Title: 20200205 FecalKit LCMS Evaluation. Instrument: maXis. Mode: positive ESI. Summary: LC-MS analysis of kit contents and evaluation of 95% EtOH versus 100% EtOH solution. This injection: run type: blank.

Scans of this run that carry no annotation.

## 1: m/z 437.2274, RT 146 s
# large, above 50% of base peak
437.2271
# medium, 15-50%
353.8741
# small, below 15%
214.7994, 239.2095, 239.8936, 245.9901, 306.8840, 312.9972, 351.9707, 355.4089, 360.2107, 374.7942, 379.9099, 387.8979

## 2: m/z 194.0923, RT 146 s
# large, above 50% of base peak
135.0203
# medium, 15-50%
86.9197, 124.0954, 130.9756, 136.0215, 147.9550, 148.9872, 155.0154, 160.9457, 162.0433, 166.8931, 168.9561, 169.0210, 175.0540

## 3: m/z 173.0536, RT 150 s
# large, above 50% of base peak
131.9801
# medium, 15-50%
149.9185, 149.9889
# small, below 15%
84.9281, 87.9846, 90.9377, 91.9456, 99.0523, 103.9798, 129.9080, 131.9065, 150.0419, 152.9809, 154.9495

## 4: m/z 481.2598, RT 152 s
# large, above 50% of base peak
481.2545
# small, below 15%
136.8975, 226.1075, 280.9381, 331.6961, 348.3944, 369.9117, 372.8105, 393.4242, 420.9179, 424.8192, 425.0180, 442.8431, 472.4295

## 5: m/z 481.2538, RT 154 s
# large, above 50% of base peak
481.2609
# medium, 15-50%
382.7469, 479.2801
# small, below 15%
143.9873, 186.9686, 267.8724, 275.1153, 367.7981, 370.8880, 419.2418, 421.1844, 430.8992, 443.1519, 478.2168

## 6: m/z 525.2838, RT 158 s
# large, above 50% of base peak
525.2822
# small, below 15%
84.9963, 159.9737, 218.8586, 228.8218, 304.9258, 320.8430, 392.8462, 403.1782, 431.9791, 474.4998, 480.5494, 501.6503, 519.8257

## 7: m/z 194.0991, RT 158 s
# large, above 50% of base peak
194.0974
# medium, 15-50%
135.0198
# small, below 15%
84.9307, 99.9549, 101.9218, 109.9281, 114.9446, 116.9035, 130.9739, 136.0303, 152.1008, 154.0293, 158.9674, 166.0631

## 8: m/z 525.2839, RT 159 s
# large, above 50% of base peak
525.2856
# small, below 15%
124.9641, 131.0126, 202.8990, 206.9434, 223.0171, 390.9276, 412.7442, 429.0201, 430.9301, 436.3382, 505.9666, 513.9343, 521.8310

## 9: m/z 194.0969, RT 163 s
# large, above 50% of base peak
194.1004
# medium, 15-50%
135.0202
# small, below 15%
79.0218, 83.8988, 99.9583, 109.0373, 144.9739, 148.9870, 165.8836, 167.9908, 180.9392, 181.0415, 183.8939, 185.9645

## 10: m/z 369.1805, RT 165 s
# large, above 50% of base peak
136.9139, 188.9016, 207.8634, 229.8941, 251.0853, 252.8433, 261.9469, 282.9329, 316.8956, 338.9896, 348.9933, 355.9346, 362.8731, 367.1859

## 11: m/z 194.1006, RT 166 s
# large, above 50% of base peak
194.0979
# medium, 15-50%
109.9256
# small, below 15%
84.9285, 99.9626, 119.9798, 137.9448, 151.0854, 160.9653, 161.0265, 164.9616, 170.9444, 175.9661, 184.9653, 186.9728

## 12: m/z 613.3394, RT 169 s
# large, above 50% of base peak
613.3422
# medium, 15-50%
453.9823, 520.0145
# small, below 15%
327.0096, 403.7806, 420.9268, 428.7791, 428.8823, 466.3110, 507.9703, 530.8983, 563.1621, 600.2799, 603.3079

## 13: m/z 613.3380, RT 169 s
# large, above 50% of base peak
613.3397
# small, below 15%
158.9662, 232.9017, 270.9685, 305.0567, 364.9581, 417.9159, 439.1825, 445.2242, 460.5630, 496.7542, 506.7126, 551.6813, 611.0889

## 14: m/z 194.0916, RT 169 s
# large, above 50% of base peak
135.0198
# medium, 15-50%
123.0566
# small, below 15%
98.9587, 99.9589, 107.0425, 107.9301, 115.9530, 117.9711, 119.0590, 130.9882, 152.9252, 152.9493, 166.9596, 179.9897

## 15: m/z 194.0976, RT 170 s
# large, above 50% of base peak
194.1005
# medium, 15-50%
135.0197
# small, below 15%
99.9578, 107.9354, 132.0302, 136.0207, 141.8989, 149.9665, 151.0705, 151.9605, 154.9185, 163.0503, 169.9682, 171.0459

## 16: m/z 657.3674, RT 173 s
# large, above 50% of base peak
657.3713
# medium, 15-50%
438.3984
# small, below 15%
114.8879, 120.0568, 268.0423, 313.9350, 466.8674, 489.4219, 516.8232, 534.9775, 554.9153, 580.2073, 582.8520, 652.0121

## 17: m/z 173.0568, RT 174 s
# large, above 50% of base peak
131.9775
# medium, 15-50%
87.9821, 131.9045, 149.9151, 149.9915, 173.0579
# small, below 15%
84.9278, 114.9476, 115.9337, 128.0910, 130.9413, 132.9769, 138.9284, 148.9865

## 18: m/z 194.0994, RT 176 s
# large, above 50% of base peak
194.0986
# medium, 15-50%
135.0198
# small, below 15%
93.9101, 95.0588, 99.9638, 110.9473, 135.0687, 140.9718, 152.0205, 157.9704, 164.0601, 166.8447, 176.9877, 188.9439

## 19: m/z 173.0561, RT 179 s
# large, above 50% of base peak
131.9797
# medium, 15-50%
84.9281, 149.9926, 173.0561
# small, below 15%
87.9886, 90.9474, 103.9791, 112.9300, 125.9621, 132.9344, 143.9775, 148.9863, 149.9164, 163.0232

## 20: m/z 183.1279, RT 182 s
# large, above 50% of base peak
97.9386, 113.9368
# medium, 15-50%
84.9294, 123.0479, 141.9330, 143.9749, 158.9487, 159.9492, 160.0555, 176.9637
# small, below 15%
102.9386, 119.0200, 142.9180, 142.9398

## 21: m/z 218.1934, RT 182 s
# large, above 50% of base peak
218.1933
# medium, 15-50%
102.0634, 150.9452, 152.9731, 158.9077, 161.9853, 176.9908, 182.0578, 184.0176, 197.0635
# small, below 15%
130.9782, 136.9077, 194.9993, 204.9193

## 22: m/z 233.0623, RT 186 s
# large, above 50% of base peak
233.0599
# medium, 15-50%
210.9342, 211.9637
# small, below 15%
115.0119, 150.8712, 179.1000, 192.9624, 192.9872, 194.9236, 196.9576, 198.0173, 200.9533, 206.9536, 209.0194

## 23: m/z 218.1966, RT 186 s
# large, above 50% of base peak
218.1939
# medium, 15-50%
176.9848
# small, below 15%
130.9742, 132.9977, 136.0325, 142.0776, 148.9879, 156.9516, 156.9977, 177.9872, 182.9392, 185.0417, 194.9703, 195.9682

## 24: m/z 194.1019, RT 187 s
# large, above 50% of base peak
194.0989
# medium, 15-50%
135.0201, 148.9882
# small, below 15%
107.0172, 122.0208, 143.8983, 149.9285, 152.9440, 155.9579, 156.9517, 156.9988, 171.9377, 174.0344, 191.0915

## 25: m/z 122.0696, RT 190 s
# large, above 50% of base peak
122.0695
# medium, 15-50%
100.9149, 105.0417, 113.9313
# small, below 15%
80.9061, 107.0237, 109.9162, 111.0073, 115.9178, 117.9333

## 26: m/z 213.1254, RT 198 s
# large, above 50% of base peak
213.1252
# medium, 15-50%
84.9291, 125.9600
# small, below 15%
76.8942, 81.9996, 95.0559, 102.9206, 111.0071, 131.9010, 132.8632, 157.0682, 161.9939, 189.0603, 197.0934

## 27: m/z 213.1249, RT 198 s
# large, above 50% of base peak
213.1264
# medium, 15-50%
111.0095, 125.9606, 143.9733
# small, below 15%
126.9637, 127.0068, 129.9605, 131.9019, 132.8622, 138.9811, 145.0164, 149.9189, 167.0592, 186.9122

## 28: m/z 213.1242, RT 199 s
# large, above 50% of base peak
125.9620, 213.1231
# medium, 15-50%
84.9283
# small, below 15%
111.9964, 127.0224, 131.9011, 132.8636, 161.9789, 166.9601, 166.9935, 172.9360, 176.9845, 189.9987, 196.0509

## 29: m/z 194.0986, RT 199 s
# large, above 50% of base peak
194.0976
# medium, 15-50%
135.0180
# small, below 15%
112.9656, 130.9712, 133.0635, 135.0523, 149.9223, 150.9949, 151.9128, 169.1832, 169.9687, 176.9330, 181.9596, 192.0119

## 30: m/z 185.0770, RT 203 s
# large, above 50% of base peak
143.9729, 163.0929
# medium, 15-50%
101.9181, 117.9512, 118.9179, 125.9546, 127.0683, 145.0793, 160.9641, 161.9890
# small, below 15%
81.9941, 127.0157, 141.9347, 156.9309

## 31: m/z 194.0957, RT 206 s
# large, above 50% of base peak
135.0179, 194.0986
# small, below 15%
89.0299, 95.9779, 100.9606, 107.9344, 112.9627, 124.9431, 127.9982, 152.9459, 174.9806, 180.9797, 182.9464, 189.0294

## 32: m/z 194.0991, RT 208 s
# large, above 50% of base peak
135.0177, 194.0974
# small, below 15%
89.0286, 107.0434, 132.9756, 135.0537, 136.0244, 137.0706, 151.9250, 152.0537, 169.9166, 170.9744, 171.0253, 179.0443

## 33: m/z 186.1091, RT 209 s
# large, above 50% of base peak
145.0814, 163.0927
# medium, 15-50%
84.9259, 127.0670, 143.9344, 143.9728, 146.0772, 161.9837, 164.0934, 181.1077, 186.1126
# small, below 15%
92.9130, 126.0652, 163.9247

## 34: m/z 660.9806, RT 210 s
# large, above 50% of base peak
80.9123, 201.0486, 237.0690, 309.9161, 352.3443, 429.4586, 441.2202, 469.6960, 470.0530, 510.0937, 530.7963, 552.3755, 568.9343, 640.9847

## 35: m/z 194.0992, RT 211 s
# large, above 50% of base peak
194.0990
# medium, 15-50%
84.9274, 135.0180, 154.9182
# small, below 15%
130.9638, 132.8662, 134.9365, 135.1111, 149.0335, 155.9547, 157.9909, 162.0361, 170.9340, 186.0079

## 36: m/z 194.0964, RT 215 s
# large, above 50% of base peak
194.1004
# medium, 15-50%
135.0172
# small, below 15%
99.9568, 107.0209, 109.9307, 116.9406, 130.9768, 132.0184, 138.9803, 142.9384, 161.0565, 166.8450, 170.9494, 189.9942

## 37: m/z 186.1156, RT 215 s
# large, above 50% of base peak
163.0928
# medium, 15-50%
74.9949, 127.0703, 145.0826, 162.9814, 186.1126
# small, below 15%
76.9769, 114.9485, 118.9149, 143.0629, 145.0326, 145.9020, 180.9916, 182.1076

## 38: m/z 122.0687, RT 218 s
# large, above 50% of base peak
122.0710
# medium, 15-50%
113.9369
# small, below 15%
81.9088, 90.9172, 97.9640, 98.9278, 99.9182, 105.0381, 106.9910, 109.9166, 112.9308, 116.9382, 117.9317, 118.0198

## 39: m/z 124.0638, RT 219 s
# large, above 50% of base peak
124.0611
# medium, 15-50%
84.9295
# small, below 15%
83.0288, 97.0371, 115.9138, 117.9318

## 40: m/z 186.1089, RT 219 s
# large, above 50% of base peak
145.0814, 163.0934
# medium, 15-50%
84.9300, 127.0687, 143.9730, 181.1019, 186.1125
# small, below 15%
89.0135, 99.0316, 128.0778, 129.9527, 144.9674, 163.9188, 164.1025

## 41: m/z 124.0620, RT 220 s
# large, above 50% of base peak
124.0620
# small, below 15%
84.9285, 113.9362, 114.9392, 116.9463

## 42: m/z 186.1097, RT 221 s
# large, above 50% of base peak
163.0918
# medium, 15-50%
127.0671, 145.0806
# small, below 15%
78.9898, 99.0274, 107.0289, 112.9638, 116.9686, 117.9543, 128.0680, 128.9340, 135.9277, 141.0859, 144.9688

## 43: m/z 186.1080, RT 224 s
# large, above 50% of base peak
145.0819, 163.0938
# medium, 15-50%
74.9929, 127.0709, 143.9711, 145.9135, 181.1036, 186.1113
# small, below 15%
115.0308, 124.0609, 157.0007, 168.9638, 181.9332, 183.0411

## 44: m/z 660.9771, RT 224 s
# large, above 50% of base peak
230.9780, 232.8328, 294.1272, 414.9375, 418.9874, 454.8133, 455.8517, 485.0311, 487.1484, 498.9186, 583.0305, 617.8394, 631.0181, 660.9762

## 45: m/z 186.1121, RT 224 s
# large, above 50% of base peak
145.0805, 163.0928
# medium, 15-50%
74.9938, 84.9292, 127.0691, 161.9880, 186.1111
# small, below 15%
89.9101, 103.0038, 125.9591, 144.0319, 145.9111, 146.9402, 180.9929

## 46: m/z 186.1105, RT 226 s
# large, above 50% of base peak
163.0939
# medium, 15-50%
84.9282, 127.0699, 145.0813
# small, below 15%
74.9942, 99.0303, 118.9155, 125.9658, 130.9769, 141.9328, 163.9234, 168.9506, 181.1070, 186.1105

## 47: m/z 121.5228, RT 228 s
# large, above 50% of base peak
89.1223, 92.8702, 104.9446, 111.9351, 112.9369, 113.9351

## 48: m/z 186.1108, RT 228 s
# large, above 50% of base peak
145.0819, 163.0935
# medium, 15-50%
127.0689, 186.1105
# small, below 15%
74.9940, 76.9731, 84.9290, 128.0720, 143.9706, 144.9674, 146.0787, 162.9825, 164.0960, 167.0788

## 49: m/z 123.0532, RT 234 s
# large, above 50% of base peak
99.9189, 113.9354, 123.0527
# medium, 15-50%
82.9491, 85.9150, 87.9968, 106.0461

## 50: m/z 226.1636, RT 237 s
# large, above 50% of base peak
226.1637
# medium, 15-50%
81.0408, 90.9443, 180.1552
# small, below 15%
101.0349, 139.0130, 144.9683, 161.9877, 162.8968, 163.1296, 166.9524, 186.8144, 199.1655, 209.1374

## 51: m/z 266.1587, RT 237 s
# large, above 50% of base peak
266.1596
# small, below 15%
81.0391, 109.0337, 125.0144, 135.9768, 137.0720, 163.0507, 171.0711, 184.9922, 197.9600, 203.0086, 215.0131, 244.9753, 250.8760

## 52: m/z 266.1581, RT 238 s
# large, above 50% of base peak
266.1591
# medium, 15-50%
137.0329, 239.1054
# small, below 15%
97.0708, 107.0207, 128.0340, 169.0613, 172.8343, 228.9509, 236.9451, 241.9364, 245.9241, 248.8830, 250.1032

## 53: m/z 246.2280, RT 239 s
# large, above 50% of base peak
246.2279
# medium, 15-50%
124.0602
# small, below 15%
106.0595, 148.0606, 159.0378, 166.9087, 180.8802, 195.0683, 196.0017, 206.0161, 223.0308, 226.1652, 227.1743, 228.2181

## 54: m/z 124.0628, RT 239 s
# large, above 50% of base peak
124.0619
# small, below 15%
84.9270, 99.9152, 109.9157, 114.9357, 115.9340

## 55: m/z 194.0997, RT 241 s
# large, above 50% of base peak
194.0978
# medium, 15-50%
135.0180
# small, below 15%
82.9915, 97.0306, 98.9457, 112.9675, 124.0270, 130.9769, 133.0613, 156.9969, 167.9639, 171.0163, 180.9803, 184.9684

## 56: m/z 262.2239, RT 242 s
# large, above 50% of base peak
262.2256
# medium, 15-50%
99.9608, 109.0707, 167.9817, 223.9514
# small, below 15%
138.9841, 143.9610, 165.0689, 178.8676, 180.9396, 220.9153, 222.0695, 238.9628, 241.0907

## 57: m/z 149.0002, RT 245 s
# large, above 50% of base peak
149.0007
# small, below 15%
83.0202, 87.9864, 103.0042, 106.9811, 109.0386, 110.9386, 115.9753, 121.0011, 125.9629, 126.0154, 131.9769, 140.9265

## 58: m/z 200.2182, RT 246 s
# large, above 50% of base peak
200.2174
# medium, 15-50%
116.1171, 176.9553
# small, below 15%
114.9448, 117.9081, 117.9273, 122.9269, 135.9234, 137.1070, 140.9318, 141.9324, 157.9150, 158.9477, 181.9696

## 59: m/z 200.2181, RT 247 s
# large, above 50% of base peak
200.2204
# medium, 15-50%
128.9295
# small, below 15%
76.9757, 84.9973, 88.9402, 107.0526, 113.0382, 114.9816, 116.9533, 117.9100, 128.9952, 138.9536, 157.9425, 176.9579

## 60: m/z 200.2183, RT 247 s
# large, above 50% of base peak
200.2187
# medium, 15-50%
124.9394, 158.9382
# small, below 15%
84.9304, 97.0722, 98.9442, 116.9499, 117.9077, 124.0131, 138.9719, 159.9245, 181.9669, 185.9425, 188.9487
